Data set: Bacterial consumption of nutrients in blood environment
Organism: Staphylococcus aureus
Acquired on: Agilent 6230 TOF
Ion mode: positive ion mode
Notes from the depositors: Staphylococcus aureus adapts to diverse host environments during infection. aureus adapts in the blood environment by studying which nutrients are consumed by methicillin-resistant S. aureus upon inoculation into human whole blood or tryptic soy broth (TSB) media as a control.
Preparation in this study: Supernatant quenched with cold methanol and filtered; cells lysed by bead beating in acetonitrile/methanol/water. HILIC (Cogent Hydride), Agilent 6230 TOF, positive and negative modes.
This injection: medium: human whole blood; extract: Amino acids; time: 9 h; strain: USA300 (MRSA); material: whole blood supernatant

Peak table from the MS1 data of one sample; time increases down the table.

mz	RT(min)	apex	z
525.288	4.02	9.3e3	-
466.333	4.02	8.5e3	-
571.461	4.02	6.8e3	-
263.159	4.04	1.1e4	-
556.442	4.05	8.1e3	-
539.360	4.05	7.7e3	-
147.096	4.07	3.1e4	-
372.310	4.07	1.2e4	-
318.235	4.07	6.8e3	-
172.189	4.09	2.2e4	-
831.571	4.09	1.8e4	-
293.176	4.09	8.5e3	-
924.014	4.09	8.2e3	-
300.271	4.09	7.7e3	-
610.627	4.10	2.4e4	1
572.154	4.10	1.7e4	-
90.091	4.10	1.6e4	-
295.290	4.10	1.6e4	-
924.508	4.10	1.5e4	-
185.160	4.10	1.5e4	-
162.144	4.10	1.4e4	-
540.215	4.10	1.3e4	-
229.146	4.10	9.8e3	-
189.206	4.10	9.1e3	-
542.226	4.10	8.5e3	-
386.177	4.10	7.9e3	-
902.527	4.12	2.5e4	1
133.132	4.12	2.2e4	-
457.436	4.12	1.1e4	-
165.111	4.12	1.0e4	-
594.135	4.12	8.0e3	-
586.277	4.12	7.2e3	-
217.106	4.14	3.2e4	-
423.234	4.14	8.3e3	-
227.179	4.14	7.0e3	-
96.044	4.15	1.2e4	-
925.507	4.15	9.3e3	-
638.658	4.15	8.2e3	-
818.578	4.15	7.5e3	-
370.293	4.17	7.5e3	-
441.253	4.17	7.4e3	-
388.263	4.17	6.9e3	-
258.118	4.19	8.8e3	-
452.386	4.20	8.2e3	-
549.239	4.20	7.7e3	-
620.406	4.22	1.7e4	1
394.251	4.22	1.7e4	-
379.200	4.22	1.6e4	-
393.251	4.22	1.5e4	-
844.530	4.22	1.3e4	1
881.346	4.22	1.2e4	1
926.522	4.22	1.2e4	-
293.171	4.22	7.4e3	-
658.511	4.24	1.1e4	-
371.277	4.24	9.4e3	-
422.318	4.24	7.8e3	-
230.175	4.24	6.8e3	-
526.434	4.25	3.1e4	1
468.391	4.25	1.1e4	-
165.107	4.27	1.1e4	-
846.543	4.27	1.1e4	-
470.370	4.27	1.1e4	-
369.263	4.27	9.8e3	-
263.152	4.29	1.1e4	-
636.423	4.29	1.0e4	-
708.450	4.29	8.2e3	-
1008.494	4.29	7.8e3	-
830.566	4.30	3.4e4	-
756.406	4.32	1.3e4	-
702.535	4.32	8.2e3	-
792.591	4.34	3.0e4	-
802.537	4.34	2.2e4	1
151.091	4.34	2.2e4	-
149.123	4.34	6.8e3	-
754.539	4.35	2.0e4	1
522.208	4.35	1.8e4	1
260.169	4.35	7.6e3	-
430.320	4.35	6.9e3	-
318.238	4.35	6.6e3	-
766.572	4.37	3.8e4	1
793.583	4.37	2.0e4	-
318.191	4.37	1.1e4	-
413.310	4.37	1.0e4	-
267.083	4.39	2.7e4	-
245.102	4.39	1.9e4	-
520.344	4.39	1.5e4	-
841.613	4.39	1.1e4	-
881.365	4.39	1.1e4	-
528.169	4.39	1.1e4	-
308.110	4.39	9.2e3	-
1048.637	4.39	7.6e3	-
458.374	4.40	1.1e4	-
525.288	4.40	9.1e3	-
1024.637	4.40	7.5e3	-
839.491	4.42	7.1e3	-
501.375	4.42	6.8e3	-
806.062	4.42	6.8e3	-
862.518	4.44	9.1e3	1
356.286	4.44	7.1e3	-
569.324	4.44	6.9e3	-
